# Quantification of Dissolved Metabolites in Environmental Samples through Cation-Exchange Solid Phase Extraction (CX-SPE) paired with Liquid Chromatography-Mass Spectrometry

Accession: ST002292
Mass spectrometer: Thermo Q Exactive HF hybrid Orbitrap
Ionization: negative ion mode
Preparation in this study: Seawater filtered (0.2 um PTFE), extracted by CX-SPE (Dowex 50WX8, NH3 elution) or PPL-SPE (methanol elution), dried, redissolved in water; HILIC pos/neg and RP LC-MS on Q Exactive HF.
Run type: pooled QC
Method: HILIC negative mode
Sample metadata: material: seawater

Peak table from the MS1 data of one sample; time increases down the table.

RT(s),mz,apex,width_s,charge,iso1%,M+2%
228,202.073,1.6e5,4,-,-,-
228,151.062,1.2e5,7,-,-,-
228,135.030,1.2e5,6,-,-,-
228,201.089,1.0e5,6,-,-,-
228,142.040,9.6e4,7,-,-,-
228,164.046,8.3e4,19,-,-,-
228,202.978,8.2e4,8,-,-,-
228,189.089,8.0e4,6,-,-,-
228,178.062,7.8e4,12,-,-,-
228,193.073,7.4e4,6,-,-,-
228,149.083,7.4e4,6,-,-,-
228,155.988,7.1e4,5,-,-,-
228,176.094,7.0e4,12,-,-,-
228,230.013,5.7e4,7,-,-,-
228,197.083,5.6e4,7,-,-,-
228,227.156,5.4e4,35,-,-,-
228,131.061,5.3e4,5,-,-,-
228,160.070,4.3e4,9,-,-,-
228,158.054,4.2e4,14,-,-,-
228,152.082,3.8e4,35,-,-,-
228,214.109,3.8e4,16,-,-,-
229,201.023,1.6e5,9,-,-,-
229,134.046,1.1e5,27,-,-,-
229,108.021,3.8e4,8,-,-,-
229,94.963,3.3e4,8,-,-,-
230,103.039,6.1e4,36,-,-,-
230,258.922,5.2e4,43,-,-,-
231,96.984,1.6e5,122,-,-,-
231,167.053,1.6e5,12,-,-,-
232,232.925,1.0e5,11,-,-,-
232,194.076,9.1e4,38,-,-,-
232,171.972,6.1e4,8,-,-,-
232,153.030,4.4e4,19,-,-,-
232,152.035,4.3e4,57,-,-,-
233,66.009,2.4e5,5,-,-,-
233,269.042,7.0e4,8,-,-,-
233,98.035,6.9e4,5,-,-,-
233,134.972,4.0e4,13,-,-,-
233,112.051,3.5e4,11,-,-,-
233,175.062,2.6e5,24,-,-,-
233,162.067,2.3e5,14,-,-,-
233,189.078,2.1e5,6,-,-,-
233,138.067,2.0e5,5,-,-,-
233,134.072,1.9e5,6,-,-,-
233,67.029,1.3e5,5,-,-,-
233,135.056,1.3e5,13,-,-,-
233,196.065,1.2e5,187,-,-,-
233,160.062,1.1e5,6,-,-,-
233,134.046,1.1e5,9,-,-,-
233,137.071,7.0e4,11,-,-,-
233,187.073,6.9e4,25,-,-,-
233,242.105,6.3e4,17,-,-,-
233,159.030,5.4e4,17,-,-,-
233,205.073,4.8e4,34,-,-,-
233,215.093,4.6e4,9,-,-,-
233,94.997,4.0e4,71,-,-,-
233,334.167,3.9e4,8,-,-,-
233,252.101,3.4e4,7,-,-,-
233,257.116,3.3e4,12,-,-,-
234,144.056,2.0e5,13,-,-,-
234,119.061,1.4e5,10,-,-,-
234,200.094,1.3e5,10,-,-,-
234,156.056,1.0e5,7,-,-,-
234,185.154,5.2e4,57,-,-,-
234,283.629,4.7e4,132,-,-,-
234,203.057,4.5e4,14,-,-,-
234,288.910,3.9e4,17,-,-,-
234,215.068,3.4e4,13,-,-,-
235,226.010,4.7e4,64,-,-,-
235,326.188,4.5e4,63,-,-,-
235,131.061,4.3e4,11,-,-,-
235,129.045,3.8e4,11,-,-,-
235,240.101,3.6e4,8,-,-,-
236,111.008,3.7e4,47,-,-,-
236,275.093,3.6e4,30,-,-,-
237,208.043,3.9e4,37,-,-,-
237,243.088,3.6e4,11,-,-,-
238,110.975,2.3e5,11,-,-,-
238,115.029,1.1e5,11,-,-,-
238,199.098,5.5e4,64,-,-,-
238,285.271,3.7e4,32,-,-,-
238,182.047,3.4e4,8,-,-,-
239,108.019,1.8e5,7,-,-,-
239,115.039,1.8e5,55,-,-,-
239,137.046,5.7e4,37,-,-,-
239,266.116,5.6e4,9,-,-,-
239,212.878,5.1e4,17,-,-,-
239,100.003,5.0e4,81,-,-,-
239,211.276,4.7e4,22,-,-,-
239,215.105,4.0e4,19,-,-,-
239,164.057,4.0e4,11,-,-,-
239,94.004,3.7e4,10,-,-,-
239,226.181,3.5e4,8,-,-,-
240,61.002,2.0e5,4,-,-,-
240,76.987,9.2e4,13,-,-,-
240,94.040,7.5e4,8,-,-,-
240,176.083,6.1e4,15,-,-,-
240,126.066,3.5e4,7,-,-,-
240,132.029,3.4e4,5,-,-,-
241,167.053,1.3e5,7,-,-,-
